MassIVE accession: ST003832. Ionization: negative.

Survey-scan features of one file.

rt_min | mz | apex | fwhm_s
2.52 | 172.992 | 3.5e4 | 23
2.52 | 213.077 | 3.5e4 | 30
2.54 | 169.088 | 4.1e4 | 62
2.56 | 567.100 | 4.4e4 | 24
2.57 | 167.047 | 3.5e4 | 30
2.59 | 379.106 | 6.8e4 | 30
2.59 | 504.103 | 3.9e4 | 47
2.59 | 155.083 | 6.4e4 | 26
2.64 | 989.231 | 2.8e5 | 38
2.64 | 192.067 | 1.9e5 | 32
2.64 | 988.234 | 1.3e5 | 35
2.67 | 587.092 | 3.3e5 | 53
2.67 | 449.076 | 1.6e5 | 28
2.67 | 509.113 | 1.3e5 | 39
2.67 | 266.067 | 1.2e5 | 24
2.67 | 160.026 | 3.7e4 | 21
2.69 | 586.096 | 1.6e5 | 39
2.69 | 568.097 | 3.7e4 | 27
2.69 | 241.120 | 3.7e4 | 23
2.69 | 120.781 | 4.9e4 | 53
2.69 | 103.004 | 4.3e4 | 23
2.72 | 990.234 | 1.2e5 | 30
2.72 | 125.036 | 1.0e5 | 36
2.72 | 169.062 | 5.4e4 | 35
2.72 | 482.845 | 4.6e4 | 7
2.72 | 151.040 | 4.6e4 | 45
2.72 | 472.077 | 3.8e4 | 39
2.74 | 486.124 | 1.6e5 | 51
2.74 | 555.067 | 4.2e4 | 31
2.74 | 505.099 | 1.4e5 | 51
2.74 | 102.020 | 8.4e4 | 39
2.76 | 466.089 | 1.6e5 | 28
2.76 | 473.073 | 1.2e5 | 48
2.76 | 696.167 | 5.2e4 | 17
2.77 | 468.090 | 1.2e5 | 25
2.77 | 483.070 | 6.4e4 | 42
2.77 | 159.103 | 3.5e4 | 64
2.79 | 184.026 | 4.6e4 | 62
2.79 | 925.176 | 4.2e4 | 12
2.81 | 483.146 | 1.2e5 | 57
2.82 | 395.101 | 4.8e5 | 23
2.82 | 957.206 | 2.1e5 | 35
2.82 | 190.055 | 2.0e5 | 21
2.82 | 483.081 | 1.8e5 | 54
2.82 | 394.105 | 1.4e5 | 21
2.82 | 956.209 | 8.2e4 | 35
2.82 | 155.047 | 4.6e4 | 39
2.82 | 199.098 | 4.6e4 | 12
2.82 | 417.084 | 3.8e4 | 30
2.82 | 308.026 | 3.7e4 | 17
2.82 | 187.062 | 3.5e4 | 60
2.84 | 393.086 | 1.0e5 | 25
2.84 | 99.009 | 4.3e5 | 12
2.84 | 448.079 | 4.4e4 | 21
2.87 | 116.035 | 7.5e4 | 44
2.87 | 112.004 | 5.2e4 | 50
2.87 | 122.033 | 4.5e4 | 36
2.87 | 254.698 | 4.3e4 | 6
2.87 | 449.093 | 4.0e4 | 15
2.87 | 526.073 | 3.6e4 | 23
2.89 | 527.069 | 6.5e4 | 24
2.89 | 444.082 | 4.2e4 | 26
2.89 | 101.061 | 2.1e5 | 44
2.89 | 186.041 | 1.4e5 | 41
2.89 | 206.039 | 1.2e5 | 38
2.89 | 103.004 | 6.9e4 | 8
2.89 | 945.184 | 5.8e4 | 27
2.91 | 423.120 | 4.9e4 | 23
2.92 | 965.282 | 6.7e4 | 24
2.92 | 157.014 | 5.6e4 | 27
2.92 | 232.047 | 4.8e4 | 20
2.92 | 201.041 | 3.6e4 | 35
2.94 | 868.192 | 3.2e5 | 20
2.94 | 897.182 | 2.9e5 | 23
2.94 | 915.193 | 2.0e5 | 26
2.94 | 439.091 | 1.6e5 | 30
2.94 | 445.078 | 1.5e5 | 24
2.94 | 367.089 | 1.0e5 | 26
2.94 | 309.010 | 7.6e4 | 24
2.94 | 507.079 | 6.2e4 | 21
2.94 | 231.032 | 6.0e4 | 23
2.94 | 482.828 | 5.0e4 | 9
2.94 | 924.252 | 5.0e4 | 23
2.94 | 864.233 | 4.1e4 | 9
2.94 | 158.010 | 3.5e4 | 18
2.96 | 418.068 | 7.9e4 | 15
2.97 | 419.065 | 3.7e5 | 24
2.97 | 390.074 | 2.8e5 | 30
2.97 | 928.211 | 2.6e5 | 23
2.97 | 131.035 | 1.7e5 | 30
2.97 | 418.081 | 1.6e5 | 23
2.97 | 896.186 | 1.2e5 | 26
2.97 | 483.399 | 5.5e4 | 21
2.97 | 168.031 | 4.9e4 | 65
2.97 | 482.845 | 4.1e4 | 20
2.97 | 231.015 | 4.0e4 | 12
2.97 | 354.053 | 3.9e4 | 24
2.97 | 159.067 | 3.8e4 | 38
2.97 | 976.218 | 3.7e4 | 21
2.97 | 231.051 | 3.7e4 | 14
2.99 | 438.095 | 4.3e4 | 33
2.99 | 123.902 | 1.5e5 | 36
2.99 | 914.196 | 9.4e4 | 23
2.99 | 426.104 | 7.2e4 | 20
2.99 | 905.258 | 6.3e4 | 20
2.99 | 837.162 | 5.1e4 | 30
2.99 | 214.036 | 3.8e4 | 47
2.99 | 158.083 | 3.7e4 | 23
2.99 | 548.107 | 3.6e4 | 24
3.02 | 353.050 | 1.8e5 | 23
3.02 | 143.035 | 1.0e5 | 47
3.02 | 186.114 | 4.1e4 | 17
3.02 | 885.161 | 4.0e4 | 15
3.02 | 254.698 | 3.8e4 | 14
3.04 | 103.004 | 2.0e5 | 9
3.04 | 105.936 | 6.3e4 | 36
3.04 | 162.049 | 4.3e4 | 21
3.07 | 196.062 | 1.7e5 | 20
3.07 | 260.050 | 1.2e5 | 20
3.07 | 132.930 | 7.8e4 | 50
3.07 | 125.900 | 7.3e4 | 8
3.07 | 132.868 | 7.2e4 | 33
3.07 | 256.047 | 6.5e4 | 48
3.07 | 113.025 | 5.0e4 | 93
3.07 | 82.030 | 3.7e4 | 32
3.09 | 130.931 | 2.1e5 | 42
3.09 | 114.936 | 1.1e5 | 50
3.09 | 176.039 | 6.8e4 | 24
3.11 | 379.053 | 8.8e4 | 17
3.12 | 125.900 | 5.6e4 | 11
3.12 | 974.218 | 4.6e4 | 21
3.12 | 185.057 | 3.7e4 | 24
3.12 | 186.017 | 3.7e4 | 12
3.12 | 210.983 | 3.6e4 | 17
3.12 | 223.799 | 3.4e4 | 8
3.14 | 244.047 | 3.3e5 | 20
3.14 | 565.124 | 2.6e5 | 36
3.14 | 253.020 | 7.4e4 | 18
3.14 | 257.031 | 5.7e4 | 11
3.14 | 306.089 | 4.6e4 | 12
3.16 | 641.159 | 8.1e4 | 11
3.16 | 640.162 | 4.1e4 | 11
3.17 | 218.031 | 1.2e5 | 24
3.17 | 943.189 | 3.5e4 | 21
3.19 | 174.041 | 4.2e5 | 29
3.19 | 187.025 | 4.0e5 | 41
3.19 | 146.046 | 4.9e4 | 29
3.22 | 207.052 | 4.8e4 | 30
3.24 | 307.085 | 1.6e5 | 15
3.24 | 238.072 | 1.3e5 | 20
3.24 | 434.063 | 1.2e5 | 18
3.24 | 669.153 | 4.0e4 | 11
3.24 | 335.080 | 4.2e5 | 14
3.24 | 434.076 | 1.3e5 | 14
3.24 | 220.047 | 1.1e5 | 15
3.24 | 334.084 | 8.8e4 | 11
3.24 | 564.127 | 7.2e4 | 26
3.24 | 116.935 | 6.0e4 | 54
3.24 | 390.086 | 5.9e4 | 18
3.24 | 159.030 | 4.7e4 | 102
3.24 | 727.140 | 4.2e4 | 21
3.24 | 809.164 | 4.1e4 | 9
3.24 | 142.015 | 4.0e4 | 36
3.24 | 160.026 | 3.9e4 | 18
3.24 | 141.092 | 3.8e4 | 8
3.24 | 245.050 | 3.8e4 | 14
3.24 | 91.029 | 3.7e4 | 6
3.27 | 105.019 | 3.3e5 | 69
3.27 | 119.035 | 9.8e4 | 42
3.27 | 162.013 | 9.4e4 | 24
3.29 | 87.045 | 1.5e5 | 51
3.29 | 269.031 | 1.1e5 | 31
3.29 | 203.037 | 9.3e4 | 72
3.29 | 121.041 | 6.2e4 | 46
3.29 | 202.036 | 5.3e4 | 26
3.29 | 145.020 | 4.9e4 | 8
3.31 | 667.118 | 4.3e4 | 21
3.32 | 127.004 | 4.2e5 | 49
3.32 | 168.067 | 7.9e4 | 30
3.32 | 144.968 | 4.3e4 | 9
3.32 | 157.015 | 3.8e4 | 14
3.34 | 202.012 | 3.5e5 | 24
3.34 | 450.059 | 1.9e5 | 18
3.34 | 443.069 | 1.9e5 | 18
3.34 | 188.020 | 1.7e5 | 33
3.34 | 459.064 | 1.4e5 | 20
3.34 | 147.019 | 1.2e5 | 40
3.34 | 396.051 | 1.1e5 | 29
3.34 | 365.037 | 1.0e5 | 55
3.34 | 123.057 | 1.0e5 | 57
3.34 | 469.118 | 7.8e4 | 6
3.34 | 258.062 | 7.7e4 | 29
3.34 | 145.009 | 7.7e4 | 18
3.34 | 381.074 | 7.5e4 | 14
3.34 | 182.046 | 5.6e4 | 24
3.34 | 154.015 | 5.5e4 | 50
3.34 | 442.080 | 4.8e4 | 3
3.34 | 229.036 | 4.7e4 | 17
3.34 | 230.067 | 4.5e4 | 3
3.34 | 140.036 | 3.7e4 | 32
